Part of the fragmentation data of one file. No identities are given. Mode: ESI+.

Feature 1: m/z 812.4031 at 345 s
69.0337, 5;
79.0625, 4;
81.0336, 19;
98.9842, 100;
99.0440, 5;
109.0284, 32;
127.0387, 32;
198.9787, 4;
221.0771, 5;
296.7557, 5;
378.6913, 5;
537.6644, 5

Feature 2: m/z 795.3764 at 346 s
57.0338, 6;
69.0335, 11;
81.0335, 16;
85.0282, 3;
97.0283, 4;
98.9842, 100;
99.0444, 6;
109.0284, 21;
127.0389, 25

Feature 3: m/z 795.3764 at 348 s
57.0337, 5;
69.0335, 9;
81.0336, 14;
98.9842, 100;
99.0441, 9;
109.0284, 27;
127.0389, 27

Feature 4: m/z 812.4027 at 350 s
81.0335, 13;
98.9843, 100;
109.0285, 11;
127.0392, 34;
309.1542, 8;
445.2031, 8;
460.2229, 7;
666.0362, 8;
686.0225, 7

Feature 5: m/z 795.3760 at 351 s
57.0337, 5;
69.0335, 13;
81.0335, 17;
98.9842, 100;
99.0440, 8;
109.0284, 23;
127.0388, 24

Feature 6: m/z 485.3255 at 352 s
63.6457, 17;
68.2886, 21;
109.1016, 21;
156.3267, 21;
186.4874, 25;
216.9581, 100;
264.8233, 23

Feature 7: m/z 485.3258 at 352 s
92.8932, 56;
145.1010, 75;
223.9783, 57;
304.2498, 100

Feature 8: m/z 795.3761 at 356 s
57.0337, 3;
69.0164, 2;
69.0337, 10;
81.0335, 15;
85.0283, 3;
98.9842, 100;
99.0439, 10;
109.0284, 25;
127.0388, 25;
180.0525, 3;
216.9646, 14;
337.0473, 2;
691.3907, 2

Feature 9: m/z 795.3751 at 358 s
127.0391, 100;
216.9700, 26;
273.8343, 9;
428.1231, 8

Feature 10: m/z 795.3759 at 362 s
69.0336, 4;
81.0334, 6;
98.9841, 100;
109.0283, 37;
127.0389, 64;
136.9991, 5;
155.0103, 7;
173.0224, 4;
183.0027, 3;
304.2382, 5;
343.0236, 4;
375.3272, 4;
613.0878, 4;
702.1004, 4

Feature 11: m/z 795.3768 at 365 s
57.0340, 6;
69.0336, 7;
81.0337, 14;
98.9843, 100;
99.0443, 6;
109.0283, 23;
127.0390, 26;
216.9771, 14;
255.8512, 4;
268.2991, 4;
296.9704, 3;
505.5585, 4;
684.9835, 4;
747.2495, 3

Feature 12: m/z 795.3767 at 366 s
98.9842, 100;
109.0287, 34;
127.0390, 69;
137.0003, 4;
145.0491, 5;
173.0212, 5;
253.9894, 4;
598.9606, 4;
770.7546, 5

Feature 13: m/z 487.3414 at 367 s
67.0545, 36;
81.0699, 28;
93.0702, 32;
95.0854, 43;
109.1010, 25;
119.0864, 22;
147.1190, 24;
171.1165, 30;
216.7504, 100

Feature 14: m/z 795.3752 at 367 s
69.0335, 4;
81.0332, 16;
98.9841, 100;
109.0281, 23;
127.0381, 24;
211.9829, 3;
216.9670, 15;
410.7395, 4

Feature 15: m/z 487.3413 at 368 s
81.0699, 23;
91.8745, 28;
166.0718, 20;
201.2384, 24;
216.7506, 100

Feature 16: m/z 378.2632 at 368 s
89.0596, 100;
95.0854, 25;
105.9501, 24;
109.1011, 30;
133.0854, 25;
133.1019, 25;
221.0694, 23

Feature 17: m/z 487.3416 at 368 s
88.0462, 37;
123.0793, 59;
193.7661, 49;
304.2563, 100;
409.0718, 56

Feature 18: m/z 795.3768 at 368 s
56.9328, 4;
60.0138, 4;
81.0332, 6;
98.9842, 100;
99.0443, 5;
109.0285, 35;
127.0389, 71;
151.9282, 4;
155.0103, 8;
173.0201, 5;
221.0708, 6;
284.9734, 4;
493.1737, 4;
655.1519, 4;
671.3656, 5

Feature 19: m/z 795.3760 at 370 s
81.0340, 5;
98.9841, 100;
109.0283, 37;
127.0391, 71;
155.0101, 6

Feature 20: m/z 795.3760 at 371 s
71.0673, 4;
73.9041, 4;
98.9842, 100;
99.0444, 5;
109.0286, 33;
127.0389, 66;
143.1576, 5;
155.0106, 5;
173.0203, 6;
183.0047, 5;
195.1239, 5;
221.0777, 8
